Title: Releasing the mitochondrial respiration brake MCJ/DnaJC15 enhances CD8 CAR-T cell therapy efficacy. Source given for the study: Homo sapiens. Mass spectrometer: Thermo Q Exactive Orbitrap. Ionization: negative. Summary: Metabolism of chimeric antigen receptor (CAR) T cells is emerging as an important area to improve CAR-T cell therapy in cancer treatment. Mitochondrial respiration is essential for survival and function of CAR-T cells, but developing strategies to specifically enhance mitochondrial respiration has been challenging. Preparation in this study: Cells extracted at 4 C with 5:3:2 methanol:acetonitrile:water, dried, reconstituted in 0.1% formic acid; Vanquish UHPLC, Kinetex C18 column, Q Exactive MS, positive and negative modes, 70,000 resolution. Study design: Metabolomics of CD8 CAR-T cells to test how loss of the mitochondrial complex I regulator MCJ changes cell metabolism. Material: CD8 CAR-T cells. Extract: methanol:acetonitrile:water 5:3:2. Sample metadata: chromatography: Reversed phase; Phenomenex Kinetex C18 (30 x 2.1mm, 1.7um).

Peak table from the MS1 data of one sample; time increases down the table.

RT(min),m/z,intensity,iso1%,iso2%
0.51,197.118,2.3e3,-,-
0.51,81.033,1.2e3,-,-
0.52,172.039,1.4e3,-,-
0.52,213.185,1.3e3,-,-
0.52,153.091,3.8e3,-,-
0.52,134.024,3.0e3,-,-
0.52,92.973,2.8e3,-,-
0.54,221.121,3.6e3,-,-
0.54,167.070,2.4e3,-,-
0.54,114.939,2.3e3,-,-
0.54,201.037,2.1e3,-,-
0.54,701.154,2.1e3,-,-
0.55,637.141,3.1e3,-,-
0.55,181.086,3.0e3,-,-
0.55,268.902,2.9e3,-,-
0.55,235.979,1.6e3,-,-
0.56,215.165,3.8e3,-,-
0.56,118.931,3.5e3,-,-
0.56,174.886,3.0e3,-,-
0.56,148.979,2.3e3,-,-
0.56,147.019,2.2e3,-,-
0.56,87.026,2.1e3,-,-
0.56,94.970,2.0e3,-,-
0.56,318.876,1.8e3,-,-
0.57,313.238,3.8e3,-,-
0.57,215.921,3.5e3,-,-
0.57,149.943,2.3e3,-,-
0.57,154.086,1.8e3,-,-
0.58,113.059,3.2e3,-,-
0.58,157.011,2.6e3,-,-
0.58,141.029,2.3e3,-,-
0.59,573.129,3.7e3,-,-
0.59,97.039,2.7e3,-,-
0.59,115.883,1.8e3,-,-
0.60,234.819,3.5e3,-,-
0.60,419.151,3.0e3,-,-
0.60,715.169,3.0e3,-,-
0.60,153.029,2.4e3,-,-
0.60,170.938,2.0e3,-,-
0.62,130.091,3.0e3,-,-
0.62,214.874,2.8e3,-,-
0.63,209.004,2.1e3,-,-
0.64,284.877,3.8e3,-,-
0.64,270.798,3.3e3,-,-
0.64,193.035,2.8e3,-,-
0.64,126.018,2.6e3,-,-
0.65,131.083,2.8e3,-,-
0.65,125.059,2.2e3,-,-
0.65,172.097,2.2e3,-,-
0.65,138.066,1.9e3,-,-
0.65,100.990,1.6e3,-,-
0.66,341.174,3.6e3,-,-
0.66,453.271,3.4e3,-,-
0.66,212.910,3.0e3,-,-
0.66,89.000,2.9e3,-,-
0.66,185.081,2.8e3,-,-
0.66,139.039,2.8e3,-,-
0.66,89.047,2.7e3,-,-
0.66,161.099,1.8e3,-,-
0.67,171.019,2.7e3,-,-
0.68,204.030,3.2e3,-,-
0.68,93.033,2.2e3,-,-
0.68,139.050,2.1e3,-,-
0.68,87.018,1.9e3,-,-
0.68,171.946,1.9e3,-,-
0.69,155.864,3.8e3,-,-
0.69,124.904,2.5e3,-,-
0.69,568.107,2.3e3,-,-
0.69,211.929,2.2e3,-,-
0.69,239.087,2.1e3,-,-
0.69,112.003,2.0e3,-,-
0.69,192.066,1.7e3,-,-
0.70,134.888,3.8e3,-,-
0.70,520.392,3.4e3,-,-
0.70,167.876,1.7e3,-,-
0.70,265.769,3.1e3,-,-
0.70,101.026,2.9e3,-,-
0.70,511.359,2.6e3,-,-
0.70,162.865,1.6e3,-,-
0.70,238.968,1.6e3,-,-
0.70,110.999,1.5e3,-,-
0.71,112.054,2.5e3,-,-
0.71,224.077,2.5e3,-,-
0.71,138.030,2.3e3,-,-
0.71,127.075,2.3e3,-,-
0.71,198.088,2.2e3,-,-
0.71,174.886,2.2e3,-,-
0.71,169.876,1.6e3,-,-
0.72,929.765,3.1e3,-,-
0.73,687.578,2.8e3,-,-
0.73,494.123,2.5e3,-,-
0.73,533.351,2.3e3,-,-
0.73,822.649,2.0e3,-,-
0.73,164.034,1.6e3,-,-
0.75,196.811,3.8e3,-,-
0.75,104.952,2.7e3,-,-
0.75,130.083,2.2e3,-,-
0.75,157.076,1.9e3,-,-
0.76,930.768,3.1e3,-,-
0.76,218.103,2.8e3,-,-
